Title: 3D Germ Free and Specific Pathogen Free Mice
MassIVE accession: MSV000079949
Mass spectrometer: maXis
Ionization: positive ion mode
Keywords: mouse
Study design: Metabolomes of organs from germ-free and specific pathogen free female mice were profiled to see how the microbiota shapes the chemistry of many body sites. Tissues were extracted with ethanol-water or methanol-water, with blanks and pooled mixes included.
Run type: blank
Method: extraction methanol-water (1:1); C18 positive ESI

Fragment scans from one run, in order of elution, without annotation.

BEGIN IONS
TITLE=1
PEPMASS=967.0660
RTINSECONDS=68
308.225 15
443.763 11
626.847 10
654.808 10
684.622 11
775.686 11
815.281 10
831.555 10
890.665 10
922.012 100
923.008 41
923.495 11
923.982 10
924.016 12
END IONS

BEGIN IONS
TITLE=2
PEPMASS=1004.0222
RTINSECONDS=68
115.039 12
141.014 9
323.021 8
349.248 9
572.764 9
608.853 13
766.595 9
800.726 9
812.582 10
829.681 10
851.854 9
943.989 100
944.993 31
945.980 23
END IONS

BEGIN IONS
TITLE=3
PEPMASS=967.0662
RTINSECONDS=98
245.973 8
353.276 4
546.795 11
593.539 7
637.934 10
681.126 7
726.622 6
770.551 9
770.623 9
797.556 7
922.011 100
923.004 33
923.990 17
957.842 5
END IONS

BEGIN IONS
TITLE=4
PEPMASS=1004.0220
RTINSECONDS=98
115.049 17
222.071 9
417.506 8
476.744 8
520.023 9
658.909 8
856.542 7
932.693 7
943.854 7
943.988 100
944.983 26
945.865 10
946.013 6
947.008 6
END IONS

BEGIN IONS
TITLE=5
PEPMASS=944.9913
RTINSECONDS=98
175.036 73
446.956 95
537.990 63
580.267 61
594.624 59
730.265 68
774.651 86
787.612 54
809.632 92
810.684 58
858.009 56
878.038 47
932.584 51
944.985 100
END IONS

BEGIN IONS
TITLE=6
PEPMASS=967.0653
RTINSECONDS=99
243.049 9
267.103 9
318.954 14
362.205 11
468.761 11
498.994 8
583.844 8
637.768 8
684.742 9
839.403 10
918.584 10
922.008 100
922.221 8
923.020 24
END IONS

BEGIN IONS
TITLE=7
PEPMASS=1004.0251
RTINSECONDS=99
120.001 10
266.217 9
337.159 10
377.256 12
742.634 11
782.777 10
802.701 10
808.625 11
835.692 10
889.626 9
943.992 100
944.996 32
945.101 10
945.986 19
END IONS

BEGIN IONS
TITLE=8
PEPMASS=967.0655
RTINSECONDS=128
115.037 11
423.286 13
691.861 8
721.803 8
740.973 8
759.654 8
770.585 10
806.886 7
862.820 8
921.883 8
922.010 100
923.011 29
923.997 7
944.050 10
END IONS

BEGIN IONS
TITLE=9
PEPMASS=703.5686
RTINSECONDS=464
130.100 11
164.924 11
177.101 10
184.074 100
191.187 10
221.139 13
248.236 11
310.004 9
321.194 11
335.173 11
341.091 10
345.233 10
401.235 10
407.254 11
END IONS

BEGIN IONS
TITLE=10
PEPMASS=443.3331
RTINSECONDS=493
127.149 7
137.133 7
163.011 6
173.020 7
177.088 7
197.981 7
228.155 6
257.118 10
292.235 7
310.876 7
326.805 6
361.801 7
441.324 7
443.333 100
END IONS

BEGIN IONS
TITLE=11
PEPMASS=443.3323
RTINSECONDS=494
124.083 13
135.076 13
139.100 13
161.992 13
190.948 17
191.182 12
193.077 13
244.999 12
259.238 16
343.131 13
343.216 15
357.244 13
368.066 14
443.333 100
END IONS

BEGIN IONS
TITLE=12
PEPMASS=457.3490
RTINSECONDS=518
190.904 13
192.109 13
209.076 13
220.772 11
223.097 11
225.153 15
231.170 11
244.865 12
299.961 16
341.146 12
346.139 16
372.158 13
411.356 13
457.347 100
END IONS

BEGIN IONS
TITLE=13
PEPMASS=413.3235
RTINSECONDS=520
86.102 21
95.090 18
110.087 19
116.854 15
149.101 15
169.037 22
175.112 15
191.916 15
253.124 16
257.121 17
259.318 15
279.189 21
381.142 15
413.325 100
END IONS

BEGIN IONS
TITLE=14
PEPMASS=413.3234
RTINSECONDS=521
95.088 15
130.064 14
163.069 11
171.178 14
183.119 13
184.070 12
189.167 11
240.265 10
253.114 11
315.206 10
331.222 10
350.945 12
373.271 11
413.324 100
END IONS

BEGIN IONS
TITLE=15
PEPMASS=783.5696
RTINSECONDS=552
95.090 10
145.109 10
178.119 9
184.073 100
185.072 10
207.994 10
283.283 11
291.135 9
419.300 9
420.167 12
457.426 8
459.073 9
779.561 9
783.566 14
END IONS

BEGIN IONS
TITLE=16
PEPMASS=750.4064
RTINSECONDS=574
184.075 16
186.133 7
195.974 6
229.053 6
230.147 6
264.889 7
361.272 8
605.549 7
611.558 6
709.378 100
710.384 58
711.378 43
712.389 15
713.369 8
END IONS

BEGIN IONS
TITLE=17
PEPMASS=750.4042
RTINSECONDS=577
147.120 11
184.074 11
184.098 8
246.226 8
337.188 8
337.955 9
343.776 8
361.266 10
709.380 100
710.380 66
711.377 52
712.383 32
713.380 8
747.856 11
END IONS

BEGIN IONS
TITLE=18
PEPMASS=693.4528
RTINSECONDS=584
95.086 10
179.086 13
211.100 12
251.952 13
277.021 11
321.245 10
334.231 10
366.363 12
377.187 10
437.207 27
505.344 12
552.508 11
554.661 11
693.453 100
END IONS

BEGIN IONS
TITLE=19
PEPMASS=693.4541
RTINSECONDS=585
177.088 7
211.093 8
221.083 7
241.267 7
265.135 7
309.165 7
427.303 7
437.215 20
505.350 11
506.351 11
508.251 7
544.358 7
662.230 7
693.453 100
END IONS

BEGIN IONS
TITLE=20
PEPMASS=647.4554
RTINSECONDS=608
124.090 13
153.061 13
177.077 14
280.872 12
307.106 13
347.176 14
348.183 13
352.196 19
427.270 17
591.405 14
643.640 14
645.488 89
645.618 13
647.457 100
END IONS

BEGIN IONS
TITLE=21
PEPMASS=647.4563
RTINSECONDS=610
146.910 14
166.096 25
173.828 17
197.078 14
206.891 14
231.212 14
279.169 15
343.215 15
347.173 20
419.336 15
441.289 35
473.256 14
645.490 69
647.453 100
END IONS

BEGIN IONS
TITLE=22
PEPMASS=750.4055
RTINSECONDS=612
91.063 5
117.069 4
151.147 4
303.136 5
321.233 4
405.058 5
449.822 4
479.060 4
573.482 4
709.379 100
710.382 46
711.379 48
712.375 11
713.381 5
END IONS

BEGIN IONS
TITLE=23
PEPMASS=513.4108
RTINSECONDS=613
76.029 10
118.084 10
145.104 11
149.130 11
171.145 9
189.076 10
213.947 10
228.236 9
245.098 9
245.182 9
256.115 9
473.278 14
492.683 9
513.410 100
END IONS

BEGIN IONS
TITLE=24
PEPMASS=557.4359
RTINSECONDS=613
109.105 16
124.086 13
147.136 14
151.078 13
191.105 13
295.147 13
297.862 14
347.305 14
357.148 20
456.393 13
498.426 14
507.341 16
555.157 15
557.434 100
END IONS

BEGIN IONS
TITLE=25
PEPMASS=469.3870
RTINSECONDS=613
107.086 15
109.105 22
111.082 17
158.958 16
205.194 16
215.182 15
251.113 14
301.145 17
371.276 16
421.248 15
466.536 18
467.330 14
467.537 35
469.383 100
END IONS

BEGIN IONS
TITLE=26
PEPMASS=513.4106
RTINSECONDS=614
88.078 16
124.046 13
163.148 15
179.986 12
215.231 12
222.086 14
248.151 17
256.256 13
283.264 19
450.442 14
465.321 13
469.408 13
471.335 16
513.413 100
END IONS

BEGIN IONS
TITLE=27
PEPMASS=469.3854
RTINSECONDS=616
109.099 12
109.122 12
116.056 15
124.108 12
175.070 18
177.091 12
184.892 11
191.182 11
205.129 13
254.250 20
254.742 13
374.258 13
466.531 13
469.388 100
END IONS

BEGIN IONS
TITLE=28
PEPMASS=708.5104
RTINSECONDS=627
184.074 11
439.217 10
495.264 53
496.264 19
551.324 68
552.328 11
553.335 13
607.391 100
608.392 23
609.397 16
663.457 69
664.458 17
665.467 9
666.457 10
END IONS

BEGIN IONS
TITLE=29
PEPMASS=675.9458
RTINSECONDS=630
110.071 16
157.123 22
158.127 14
206.144 44
274.212 18
403.348 14
441.300 19
551.325 24
607.388 49
655.902 18
663.447 100
673.482 15
673.944 17
675.952 48
END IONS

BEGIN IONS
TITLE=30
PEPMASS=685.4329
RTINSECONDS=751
148.977 17
191.143 14
244.942 16
253.117 15
289.170 14
323.142 16
337.166 14
352.961 16
357.104 14
359.018 23
683.424 15
683.540 14
683.605 17
685.432 100
END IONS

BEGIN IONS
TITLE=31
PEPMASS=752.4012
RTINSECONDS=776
133.103 9
135.103 9
216.926 12
276.869 9
303.151 7
316.216 8
387.255 7
529.431 9
613.496 7
709.378 100
710.384 34
711.378 54
712.382 19
713.388 12
END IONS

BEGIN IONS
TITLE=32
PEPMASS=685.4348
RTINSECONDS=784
148.929 12
184.891 12
233.170 12
278.078 11
321.074 12
357.237 14
414.891 13
564.224 12
590.401 13
645.362 12
682.560 14
683.429 20
683.667 13
685.432 100
END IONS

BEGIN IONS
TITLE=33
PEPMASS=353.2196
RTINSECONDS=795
124.087 25
125.089 12
148.088 52
149.093 23
151.149 11
158.958 12
159.121 11
230.141 100
231.142 41
271.170 12
278.121 12
295.158 15
296.139 12
310.162 14
END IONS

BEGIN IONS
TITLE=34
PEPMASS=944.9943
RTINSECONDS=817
149.942 46
174.902 45
266.935 35
273.006 44
303.903 40
465.076 35
476.115 40
523.733 60
638.879 37
712.620 44
734.300 47
752.897 37
788.455 46
944.995 100
END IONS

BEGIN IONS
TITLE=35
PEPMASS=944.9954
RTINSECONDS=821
112.054 23
130.109 26
230.008 23
232.930 21
554.230 22
624.341 21
673.687 35
717.893 22
730.921 31
749.650 29
770.722 27
789.281 21
942.987 22
944.989 100
END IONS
